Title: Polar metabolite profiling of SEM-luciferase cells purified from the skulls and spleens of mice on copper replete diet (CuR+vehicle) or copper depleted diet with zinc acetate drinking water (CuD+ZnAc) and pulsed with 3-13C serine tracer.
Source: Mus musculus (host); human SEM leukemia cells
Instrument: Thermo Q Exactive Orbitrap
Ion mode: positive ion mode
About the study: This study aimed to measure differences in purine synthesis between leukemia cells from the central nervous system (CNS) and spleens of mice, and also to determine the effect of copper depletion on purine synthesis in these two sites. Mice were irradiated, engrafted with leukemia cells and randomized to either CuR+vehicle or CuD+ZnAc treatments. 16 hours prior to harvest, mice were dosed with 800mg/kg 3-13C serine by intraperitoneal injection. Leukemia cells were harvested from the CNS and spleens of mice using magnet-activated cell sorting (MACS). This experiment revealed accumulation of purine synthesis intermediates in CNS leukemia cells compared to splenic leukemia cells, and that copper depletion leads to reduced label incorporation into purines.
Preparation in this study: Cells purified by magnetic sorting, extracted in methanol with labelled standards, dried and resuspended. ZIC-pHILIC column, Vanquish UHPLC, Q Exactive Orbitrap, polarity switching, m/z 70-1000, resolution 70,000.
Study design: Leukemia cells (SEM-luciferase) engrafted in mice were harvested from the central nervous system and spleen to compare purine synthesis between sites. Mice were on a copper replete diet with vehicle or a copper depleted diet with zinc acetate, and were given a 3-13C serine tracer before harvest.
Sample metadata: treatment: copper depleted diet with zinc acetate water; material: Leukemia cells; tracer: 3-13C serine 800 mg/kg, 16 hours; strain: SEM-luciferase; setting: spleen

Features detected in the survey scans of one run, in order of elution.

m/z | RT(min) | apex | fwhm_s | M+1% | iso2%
283.009 | 9.96 | 1.3e5 | 23 | - | -
148.113 | 9.96 | 1.3e5 | 10 | - | -
328.096 | 9.96 | 1.2e5 | 24 | - | -
482.085 | 9.96 | 1.1e5 | 12 | - | -
128.034 | 9.98 | 2.2e5 | 97 | - | -
257.071 | 9.98 | 1.2e5 | 17 | - | -
186.148 | 9.98 | 1.2e5 | 45 | - | -
124.039 | 9.98 | 1.2e5 | 52 | - | -
156.065 | 10.00 | 1.6e5 | 90 | - | -
195.076 | 10.00 | 1.3e5 | 15 | - | -
123.080 | 10.00 | 1.1e5 | 20 | - | -
442.093 | 10.00 | 9.5e4 | 13 | - | -
242.207 | 10.00 | 9.4e4 | 7 | - | -
263.080 | 10.02 | 1.1e6 | 35 | - | -
336.312 | 10.02 | 4.1e5 | 235 | - | -
276.146 | 10.02 | 1.6e5 | 29 | - | -
370.149 | 10.02 | 1.3e5 | 62 | - | -
271.037 | 10.02 | 1.2e5 | 12 | - | -
283.181 | 10.02 | 1.1e5 | 17 | - | -
267.076 | 10.02 | 9.9e4 | 10 | - | -
142.086 | 10.02 | 8.6e4 | 7 | - | -
286.239 | 10.04 | 4.9e5 | 394 | - | -
403.096 | 10.04 | 1.5e5 | 21 | - | -
419.059 | 10.04 | 1.4e5 | 125 | - | -
143.044 | 10.04 | 1.3e5 | 16 | - | -
436.317 | 10.04 | 8.1e4 | 9 | - | -
512.383 | 10.06 | 1.0e5 | 14 | - | -
522.169 | 10.08 | 2.9e5 | 18 | - | -
300.027 | 10.08 | 2.5e5 | 25 | - | -
208.168 | 10.08 | 1.4e5 | 162 | - | -
189.195 | 10.08 | 1.3e5 | 112 | - | -
155.081 | 10.08 | 1.2e5 | 29 | - | -
127.050 | 10.08 | 1.1e5 | 14 | - | -
191.163 | 10.08 | 1.1e5 | 24 | - | -
811.573 | 10.08 | 1.1e5 | 13 | - | -
390.045 | 10.08 | 1.0e5 | 12 | - | -
185.183 | 10.08 | 8.9e4 | 8 | - | -
333.286 | 10.08 | 8.7e4 | 22 | - | -
386.074 | 10.10 | 2.5e5 | 20 | - | -
158.080 | 10.10 | 1.6e5 | 65 | - | -
245.051 | 10.10 | 1.5e5 | 13 | - | -
420.296 | 10.10 | 1.2e5 | 30 | - | -
216.084 | 10.10 | 1.1e5 | 8 | - | -
165.018 | 10.10 | 1.1e5 | 12 | - | -
709.482 | 10.10 | 1.1e5 | 36 | - | -
667.088 | 10.10 | 1.1e5 | 6 | - | -
356.263 | 10.10 | 8.6e4 | 9 | - | -
472.100 | 10.11 | 1.2e5 | 32 | - | -
746.572 | 10.11 | 1.1e5 | 12 | - | -
88.039 | 10.11 | 1.0e5 | 12 | - | -
188.127 | 10.11 | 1.0e5 | 20 | - | -
299.150 | 10.11 | 8.9e4 | 7 | - | -
588.053 | 10.13 | 1.0e6 | 12 | 17 | -
347.042 | 10.13 | 5.3e5 | 29 | - | -
868.109 | 10.13 | 1.9e5 | 16 | - | -
242.170 | 10.13 | 1.3e5 | 45 | - | -
162.008 | 10.13 | 1.2e5 | 42 | - | -
382.324 | 10.13 | 9.7e4 | 16 | - | -
170.081 | 10.13 | 9.5e4 | 12 | - | -
519.227 | 10.13 | 9.3e4 | 9 | - | -
277.046 | 10.15 | 2.8e5 | 12 | - | -
243.021 | 10.15 | 2.6e5 | 16 | - | -
144.157 | 10.15 | 2.1e5 | 27 | - | -
322.099 | 10.15 | 1.7e5 | 16 | - | -
294.072 | 10.15 | 1.5e5 | 46 | - | -
711.987 | 10.15 | 1.5e5 | 24 | - | -
521.959 | 10.15 | 1.5e5 | 12 | - | -
610.036 | 10.15 | 1.3e5 | 9 | - | -
208.059 | 10.15 | 1.1e5 | 23 | - | -
136.112 | 10.15 | 1.1e5 | 22 | - | -
454.093 | 10.15 | 1.1e5 | 15 | - | -
276.062 | 10.15 | 1.1e5 | 25 | - | -
203.061 | 10.15 | 9.9e4 | 93 | - | -
469.021 | 10.17 | 7.0e5 | 13 | 18 | -
631.116 | 10.17 | 5.3e5 | 13 | 26 | -
504.935 | 10.17 | 4.5e5 | 15 | 31 | -
393.083 | 10.17 | 3.6e5 | 19 | - | -
370.116 | 10.17 | 3.3e5 | 20 | - | -
545.959 | 10.17 | 2.9e5 | 14 | - | -
227.052 | 10.17 | 2.2e5 | 17 | - | -
499.993 | 10.17 | 2.1e5 | 14 | - | -
343.090 | 10.17 | 1.8e5 | 28 | - | -
482.967 | 10.17 | 1.5e5 | 20 | - | -
256.169 | 10.17 | 1.3e5 | 101 | - | -
363.016 | 10.17 | 1.3e5 | 17 | - | -
150.127 | 10.17 | 1.3e5 | 103 | - | -
602.909 | 10.17 | 1.2e5 | 9 | - | -
432.362 | 10.17 | 1.2e5 | 21 | - | -
436.317 | 10.17 | 1.1e5 | 8 | - | -
433.306 | 10.17 | 1.1e5 | 12 | - | -
461.181 | 10.17 | 8.6e4 | 6 | - | -
104.110 | 10.19 | 2.9e5 | 23 | - | -
165.067 | 10.19 | 1.4e5 | 27 | - | -
213.158 | 10.19 | 1.3e5 | 39 | - | -
261.029 | 10.19 | 1.2e5 | 8 | - | -
299.026 | 10.19 | 1.2e5 | 12 | - | -
262.132 | 10.23 | 1.4e5 | 17 | - | -
106.086 | 10.23 | 1.2e5 | 67 | - | -
259.037 | 10.25 | 1.1e5 | 16 | - | -
219.002 | 10.27 | 2.7e5 | 15 | - | -
